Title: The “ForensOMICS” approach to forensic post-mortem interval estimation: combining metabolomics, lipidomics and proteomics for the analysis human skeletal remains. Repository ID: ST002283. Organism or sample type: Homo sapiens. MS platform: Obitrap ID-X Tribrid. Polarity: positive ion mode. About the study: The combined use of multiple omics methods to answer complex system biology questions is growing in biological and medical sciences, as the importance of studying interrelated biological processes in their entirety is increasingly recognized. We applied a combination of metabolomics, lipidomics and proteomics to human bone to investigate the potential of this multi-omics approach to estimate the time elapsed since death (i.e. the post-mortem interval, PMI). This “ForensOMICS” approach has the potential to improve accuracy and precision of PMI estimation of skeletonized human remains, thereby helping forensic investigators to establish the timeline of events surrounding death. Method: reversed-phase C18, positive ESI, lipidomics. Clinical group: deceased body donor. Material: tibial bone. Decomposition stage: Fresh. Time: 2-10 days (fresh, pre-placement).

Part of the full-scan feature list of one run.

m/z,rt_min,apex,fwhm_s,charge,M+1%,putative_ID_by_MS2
904.759,10.00,9.0e7,14,1,62,
906.772,10.00,6.6e7,16,-,-,
836.732,10.00,2.1e7,15,1,55,
708.613,10.00,3.3e6,7,1,49,
794.686,10.00,3.3e6,10,1,58,
801.696,10.01,3.5e6,9,1,51,
909.714,10.02,3.4e6,16,-,-,
862.748,10.03,4.9e7,17,1,54,
966.832,10.03,2.2e7,15,1,63,
827.712,10.03,7.2e6,14,1,58,C53H94O6 [M+H]+
940.815,10.03,2.6e6,11,1,58,
995.865,10.04,3.5e6,18,-,-,
809.705,10.05,2.7e6,12,-,-,
992.848,10.07,1.4e7,15,1,68,
932.789,10.08,5.3e7,13,1,58,C57H106NO8+
930.774,10.08,4.5e7,12,1,64,C57H104NO8+
1020.879,10.08,3.0e6,14,-,-,
866.744,10.08,2.8e6,9,-,-,
682.598,10.09,2.6e6,5,-,-,
834.717,10.11,1.5e7,13,1,58,
808.702,10.11,6.0e6,10,-,-,
889.767,10.12,3.3e7,16,-,-,
960.820,10.12,1.2e7,12,1,67,
959.809,10.12,6.9e6,14,-,-,
937.745,10.12,3.4e6,12,-,-,
892.759,10.13,4.5e6,9,-,-,
888.764,10.15,5.4e7,16,-,-,C55H98O7 [M+NH4]+
958.805,10.15,1.0e7,14,-,-,
843.706,10.15,9.6e6,6,1,59,
942.810,10.15,5.5e6,13,1,59,
893.763,10.15,3.4e6,9,1,56,
869.722,10.16,8.6e6,15,1,58,
636.629,10.22,6.4e6,4,1,52,Cer 41:1;O2; C41H81NO3 [M+H]+
914.779,10.23,2.6e7,16,-,-,C57H100O7 [M+NH4]+
854.742,10.27,1.6e7,9,-,-,
915.782,10.27,1.6e7,16,-,-,
883.772,10.27,5.8e6,12,1,23,
876.763,10.27,3.8e6,12,1,68,
880.759,10.30,1.0e8,10,1,59,
860.733,10.30,3.2e7,7,1,58,
910.798,10.30,7.5e6,15,-,-,
885.714,10.30,4.2e6,11,-,-,
886.748,10.34,3.0e7,9,1,58,C55H100NO7+
908.784,10.34,4.7e7,15,-,-,
911.729,10.34,6.4e6,13,1,24,
912.763,10.40,8.8e6,7,1,71,
940.793,10.40,4.2e6,15,1,62,
906.774,10.41,1.6e8,12,1,65,C55H104NO8+
960.821,10.41,1.7e7,13,1,67,
932.790,10.42,9.8e7,12,1,63,
838.748,10.42,9.2e6,11,1,55,
684.613,10.42,7.7e6,5,1,52,TG 38:0; C41H78O6 [M+NH4]+
829.727,10.42,6.5e6,7,-,-,C53H96O6 [M+H]+
937.745,10.42,3.6e6,10,1,50,
864.763,10.43,5.7e7,14,1,59,
710.630,10.45,9.3e6,9,1,44,TG 40:1; C43H80O6 [M+NH4]+
830.731,10.45,4.7e6,7,1,28,
699.595,10.46,7.1e6,5,1,48,
632.634,10.47,7.9e6,4,1,43,C42H83NO3 [M+H-H2O]+
634.648,10.47,2.9e6,6,1,54,C42H85NO3 [M+H-H2O]+
650.644,10.48,2.6e7,5,1,49,Cer 42:1;O2; C42H83NO3 [M+H]+
855.743,10.49,1.7e7,11,1,57,C55H98O6 [M+H]+
840.728,10.49,2.5e6,5,1,67,
890.779,10.53,1.1e8,14,1,60,
736.645,10.53,1.6e7,7,1,46,
367.337,10.53,5.2e6,6,1,29,
369.352,10.53,4.4e6,7,1,30,C27H45+
895.734,10.53,4.0e6,21,1,62,
994.863,10.53,3.3e6,11,1,63,
647.576,10.53,2.6e6,6,1,57,
862.749,10.54,4.5e7,10,1,59,C53H100NO7+
894.776,10.54,4.9e6,9,1,58,
763.664,10.54,4.3e6,7,1,77,
810.718,10.54,3.9e6,5,1,54,
845.722,10.54,3.8e6,8,1,55,
920.789,10.57,3.7e6,7,1,75,
916.795,10.57,7.5e7,14,1,64,C57H106NO7+
836.733,10.57,1.8e7,7,1,61,
944.826,10.57,1.5e7,13,1,63,
871.738,10.57,1.5e7,9,-,-,
762.660,10.57,8.4e6,8,-,-,TG 44:3; C47H84O6 [M+NH4]+
872.741,10.62,9.0e6,9,1,29,
897.752,10.62,8.0e6,23,-,-,
788.676,10.62,3.5e6,7,1,55,TG 46:4; C49H86O6 [M+NH4]+
708.629,10.62,2.9e6,5,1,46,
663.571,10.64,4.9e6,6,1,51,
878.779,10.69,2.9e6,18,1,59,
936.817,10.71,3.5e7,12,1,49,
913.746,10.71,5.0e6,11,-,-,
904.795,10.71,3.3e6,15,-,-,
908.790,10.75,1.1e8,10,1,61,
888.764,10.75,5.5e7,18,1,63,C55H98O7 [M+NH4]+
883.777,10.75,1.0e7,13,-,-,
893.719,10.75,2.6e6,18,1,69,
934.805,10.78,8.3e7,11,1,65,C57H104O8 [M+NH4]+
724.645,10.78,3.0e6,5,1,43,
750.660,10.78,2.7e6,6,1,49,TG 43:2; C46H84O6 [M+NH4]+
914.779,10.79,3.5e7,7,1,69,
962.837,10.79,1.8e7,12,1,63,
942.810,10.79,1.4e7,18,1,73,
939.761,10.79,4.1e6,12,1,53,
898.756,10.79,5.4e6,20,-,-,
867.782,10.84,5.4e6,20,-,-,
895.809,10.88,4.4e6,12,-,-,
858.762,10.88,4.2e6,12,1,32,
918.810,10.91,8.2e7,11,1,63,
892.795,10.91,7.9e7,16,1,59,
946.841,10.91,2.4e7,10,1,59,
857.758,10.91,7.2e6,13,-,-,
884.779,10.91,4.5e6,19,-,-,
923.765,10.91,4.2e6,11,1,57,
712.645,10.94,1.4e7,6,1,45,TG 40:0; C43H82O6 [M+NH4]+
738.661,10.96,5.3e7,6,1,49,
766.688,10.96,1.8e7,8,1,42,
945.830,10.96,1.2e7,22,-,-,
868.759,10.96,1.0e7,4,1,59,
896.789,10.96,4.5e6,4,1,61,
856.702,10.96,2.6e6,8,1,62,
921.751,10.99,2.8e6,21,-,-,
764.676,10.99,4.9e7,7,1,54,
944.827,10.99,1.9e7,22,-,-,C59H110NO7+
882.717,10.99,3.1e6,8,-,-,
899.764,10.99,2.5e6,22,-,-,
890.780,11.03,7.2e7,9,1,61,C55H100O7 [M+NH4]+
790.692,11.03,5.1e7,7,1,56,TG 46:3; C49H88O6 [M+NH4]+
864.764,11.03,5.1e7,6,1,61,
818.721,11.03,1.4e7,9,1,53,
838.749,11.03,7.4e6,6,1,58,
869.720,11.03,3.5e6,6,1,49,
906.810,11.03,2.5e6,20,1,62,
895.735,11.07,4.8e6,12,-,-,
816.707,11.08,2.8e7,8,1,60,
844.737,11.08,8.7e6,8,1,60,
910.806,11.12,3.6e6,13,1,68,
842.722,11.14,8.9e6,9,1,56,TG 50:5; C53H92O6 [M+NH4]+
936.822,11.19,1.1e7,13,1,63,
868.738,11.19,6.4e6,7,1,60,TG 52:6; C55H94O6 [M+NH4]+
964.853,11.19,5.7e6,10,1,69,
896.757,11.19,4.2e6,14,-,-,
870.751,11.19,3.7e6,9,1,58,C55H100NO6+
752.676,11.20,2.9e6,6,1,59,TG 43:1; C46H86O6 [M+NH4]+
778.692,11.22,4.3e6,7,1,53,TG 45:2; C48H88O6 [M+NH4]+
804.707,11.27,3.6e6,7,1,56,TG 47:3; C50H90O6 [M+NH4]+
858.717,11.27,3.3e6,5,1,59,
894.754,11.27,3.1e6,8,1,60,
924.782,11.31,3.1e6,13,1,86,
948.857,11.34,8.5e6,9,1,62,
922.770,11.34,5.9e6,13,1,67,
950.800,11.34,3.2e6,8,-,-,
884.733,11.41,7.8e6,8,1,65,
912.761,11.41,3.5e6,7,1,55,
771.647,11.42,3.1e6,6,1,58,
740.676,11.44,2.5e7,5,1,50,
796.728,11.44,4.3e6,6,1,22,
792.707,11.46,1.8e8,6,1,55,
766.691,11.46,1.0e8,6,1,52,TG 44:1; C47H88O6 [M+NH4]+
910.748,11.46,5.2e6,7,1,71,
797.662,11.46,5.1e6,8,1,49,
897.751,11.46,3.6e6,5,1,70,
820.733,11.47,5.6e7,8,1,44,
866.779,11.47,6.9e6,6,1,60,C53H104NO7+
892.795,11.48,6.0e7,5,1,62,
918.811,11.48,4.3e7,6,1,65,C57H104O7 [M+NH4]+
920.824,11.48,2.7e7,6,1,52,
946.842,11.48,1.3e7,7,1,66,
818.722,11.51,1.8e8,7,1,57,
823.678,11.53,5.2e6,8,1,52,
844.738,11.54,1.1e8,8,1,57,TG 50:4; C53H94O6 [M+NH4]+
874.776,11.55,5.7e6,8,1,23,
872.767,11.58,3.5e7,8,1,51,
849.693,11.58,3.4e6,9,1,59,C53H94NaO6+
870.754,11.61,6.8e7,8,1,59,
898.783,11.61,2.7e7,8,1,57,
875.709,11.61,3.6e6,8,1,50,C55H96O6 [M+Na]+
766.691,11.62,7.4e6,2,1,56,TG 44:1; C47H88O6 [M+NH4]+
896.769,11.67,3.1e7,7,1,63,TG 54:6; C57H98O6 [M+NH4]+
924.796,11.67,1.3e7,8,1,70,
780.707,11.70,6.6e6,5,1,59,TG 45:1; C48H90O6 [M+NH4]+
806.723,11.71,1.7e7,6,1,55,TG 47:2; C50H92O6 [M+NH4]+
834.752,11.71,1.0e7,7,1,53,
833.742,11.72,1.0e7,6,-,-,
818.722,11.76,2.2e7,2,1,53,
832.738,11.76,1.9e7,6,-,-,TG 49:3; C52H94O6 [M+NH4]+
792.707,11.76,1.3e7,2,1,56,
845.741,11.76,1.3e7,2,-,-,
886.748,11.76,1.2e7,4,1,62,
858.754,11.76,1.0e7,7,1,63,TG 51:4; C54H96O6 [M+NH4]+
860.768,11.76,8.1e6,7,1,51,
912.764,11.76,7.5e6,4,1,62,
950.803,11.76,6.1e6,4,1,64,
914.778,11.76,6.0e6,6,1,55,
918.810,11.76,6.0e6,2,-,-,
892.795,11.76,5.0e6,2,1,63,
920.824,11.76,4.0e6,2,1,59,
766.692,11.76,3.9e6,2,1,62,C47H88O6 [M+NH4]+
940.795,11.76,2.8e6,6,1,67,
886.786,11.80,3.6e6,7,1,52,TG 53:4; C56H100O6 [M+NH4]+
884.770,11.81,2.7e6,7,1,62,
870.755,11.81,2.3e7,5,1,61,
818.724,11.81,1.7e7,2,1,55,
844.739,11.81,1.7e7,2,1,57,TG 50:4; C53H94O6 [M+NH4]+
792.708,11.81,1.1e7,2,1,54,
918.812,11.81,5.0e6,2,1,64,
892.796,11.81,4.8e6,2,1,58,
766.693,11.81,4.0e6,3,-,-,C47H88O6 [M+NH4]+
922.785,11.88,8.3e6,5,1,63,TG 56:7; C59H100O6 [M+NH4]+
818.723,11.88,4.7e6,4,-,-,
792.708,11.89,3.4e6,4,1,50,
819.726,11.92,3.1e6,4,-,-,
820.738,11.93,4.7e8,5,1,56,TG 48:2; C51H94O6 [M+NH4]+
794.723,11.93,2.0e8,5,1,56,
848.763,11.93,1.0e8,8,1,37,
768.707,11.93,2.1e7,4,1,53,
825.694,11.93,5.7e6,7,1,57,C51H94O6 [M+Na]+
920.826,11.93,4.3e6,6,1,66,C57H110NO7+
799.678,11.93,2.8e6,6,1,60,
846.754,11.97,4.4e8,7,1,58,TG 50:3; C53H96O6 [M+NH4]+
852.712,11.98,3.2e6,12,1,43,
872.769,12.01,3.5e8,8,1,61,
851.709,12.01,6.1e6,10,-,-,C53H96O6 [M+Na]+
898.785,12.07,1.6e8,6,1,62,TG 54:5; C57H100O6 [M+NH4]+
877.724,12.07,6.1e6,9,1,67,
926.816,12.08,2.8e7,7,1,62,
903.740,12.09,4.0e6,7,1,70,C57H100O6 [M+Na]+
922.785,12.10,3.3e6,5,1,79,
834.754,12.17,4.5e7,6,1,58,TG 49:2; C52H96O6 [M+NH4]+
862.782,12.17,2.0e7,7,1,52,
808.739,12.17,1.7e7,5,1,55,
839.709,12.17,2.9e6,6,1,52,C52H96O6 [M+Na]+
860.770,12.22,3.8e7,9,1,59,TG 51:3; C54H98O6 [M+NH4]+
886.785,12.23,1.8e7,6,1,62,TG 53:4; C56H100O6 [M+NH4]+
888.799,12.23,1.7e7,8,1,54,TG 53:3; C56H102O6 [M+NH4]+
914.816,12.23,6.9e6,7,1,58,C58H108NO6+
865.725,12.23,3.0e6,8,1,61,C54H98O6 [M+Na]+
952.831,12.30,6.7e6,6,1,65,
898.785,12.31,2.3e7,5,1,64,C57H100O6 [M+NH4]+
924.801,12.31,1.6e7,7,1,65,TG 56:6; C59H102O6 [M+NH4]+
926.814,12.31,1.2e7,5,1,53,
877.798,12.39,4.5e7,10,1,25,
853.724,12.39,6.3e6,8,1,60,C53H98O6 [M+Na]+
848.769,12.41,5.6e8,6,1,58,TG 50:2; C53H98O6 [M+NH4]+
846.754,12.41,7.1e6,2,1,60,TG 50:3; C53H96O6 [M+NH4]+
872.769,12.41,7.0e6,5,1,82,
526.432,12.41,6.2e6,2,-,-,
860.768,12.41,4.8e6,3,-,-,TG 51:3; C54H98O6 [M+NH4]+
820.738,12.41,4.5e6,3,1,44,TG 48:2; C51H94O6 [M+NH4]+
834.754,12.41,4.0e6,4,-,-,TG 49:2; C52H96O6 [M+NH4]+
512.416,12.41,3.8e6,6,1,34,
748.035,12.41,3.7e6,4,2,46,
600.468,12.41,3.2e6,4,-,-,
822.754,12.42,1.8e8,6,1,58,TG 48:1; C51H96O6 [M+NH4]+
796.738,12.42,9.7e6,6,1,57,TG 46:0; C49H94O6 [M+NH4]+
846.753,12.46,4.1e6,3,-,-,TG 50:3; C53H96O6 [M+NH4]+
874.784,12.47,5.3e8,10,1,61,
900.800,12.48,2.7e8,7,1,63,
879.740,12.48,7.1e6,10,1,62,
903.816,12.51,3.5e7,10,1,29,
928.831,12.52,2.9e7,8,1,62,TG 56:4; C59H106O6 [M+NH4]+
926.816,12.56,1.1e7,12,1,71,TG 56:5; C59H104O6 [M+NH4]+
905.755,12.56,4.5e6,8,1,66,
954.846,12.65,3.0e6,10,1,60,
862.785,12.65,7.7e7,5,1,58,
888.801,12.65,4.4e7,7,1,64,TG 53:3; C56H102O6 [M+NH4]+
890.814,12.65,2.8e7,7,1,54,
836.770,12.65,2.4e7,5,1,59,TG 49:1; C52H98O6 [M+NH4]+
916.831,12.65,1.2e7,9,1,65,C58H106O6 [M+NH4]+
952.832,12.65,2.7e6,6,1,60,TG 58:6; C61H106O6 [M+NH4]+
867.740,12.66,4.4e6,7,1,58,
914.816,12.70,3.4e6,7,1,67,TG 55:4; C58H104O6 [M+NH4]+
907.771,12.83,4.9e6,13,1,68,C57H104O6 [M+Na]+
930.846,12.86,2.9e7,11,1,64,
907.840,12.87,2.6e6,10,-,-,
902.816,12.89,3.8e8,7,1,64,TG 54:3; C57H104O6 [M+NH4]+
876.801,12.91,6.3e8,7,1,61,TG 52:2; C55H102O6 [M+NH4]+
850.785,12.91,1.6e8,6,1,57,
904.825,12.91,1.1e8,9,1,36,
928.831,12.91,7.9e6,8,1,69,TG 56:4; C59H106O6 [M+NH4]+
577.519,12.91,2.8e6,6,-,-,C37H69O4+
824.769,12.92,5.8e6,6,1,57,
881.756,12.98,6.9e6,12,1,64,C55H102O6 [M+Na]+
864.801,13.05,1.3e7,10,1,60,TG 51:1; C54H102O6 [M+NH4]+
890.817,13.13,2.9e7,9,1,65,TG 53:2; C56H104O6 [M+NH4]+
918.847,13.13,1.2e7,9,1,63,
916.832,13.13,8.9e6,6,1,66,TG 55:3; C58H106O6 [M+NH4]+
944.863,13.13,2.8e6,7,1,70,
874.785,13.14,2.6e6,4,1,58,
876.801,13.16,1.9e7,3,1,59,TG 52:2; C55H102O6 [M+NH4]+
902.816,13.16,1.3e7,3,1,63,TG 54:3; C57H104O6 [M+NH4]+
850.785,13.16,4.4e6,2,1,54,
834.791,13.16,2.8e6,7,1,52,
958.879,13.33,5.2e6,5,1,69,
930.848,13.34,2.2e7,7,1,72,
904.832,13.39,1.7e8,4,1,63,TG 54:2; C57H106O6 [M+NH4]+
878.817,13.39,1.0e8,4,1,61,TG 52:1; C55H104O6 [M+NH4]+
932.862,13.39,3.1e7,7,1,60,
909.787,13.39,5.9e6,8,1,65,C57H106O6 [M+Na]+
852.801,13.39,4.5e6,5,1,58,
876.801,13.39,4.4e6,2,1,65,TG 52:2; C55H102O6 [M+NH4]+
883.772,13.39,3.8e6,7,1,64,C55H104O6 [M+Na]+
902.816,13.39,2.9e6,2,-,-,TG 54:3; C57H104O6 [M+NH4]+
644.494,13.39,2.6e6,2,-,-,
862.821,13.65,3.5e6,6,1,63,C55H108NO5+
836.805,13.65,2.6e6,5,1,60,C53H106NO5+
932.863,13.83,4.6e6,6,1,74,TG 56:2; C59H110O6 [M+NH4]+
906.848,13.84,1.1e7,5,1,63,TG 54:1; C57H108O6 [M+NH4]+
934.877,13.84,4.6e6,6,1,61,
904.833,14.24,8.5e6,2,1,63,
878.817,14.24,4.7e6,2,1,66,
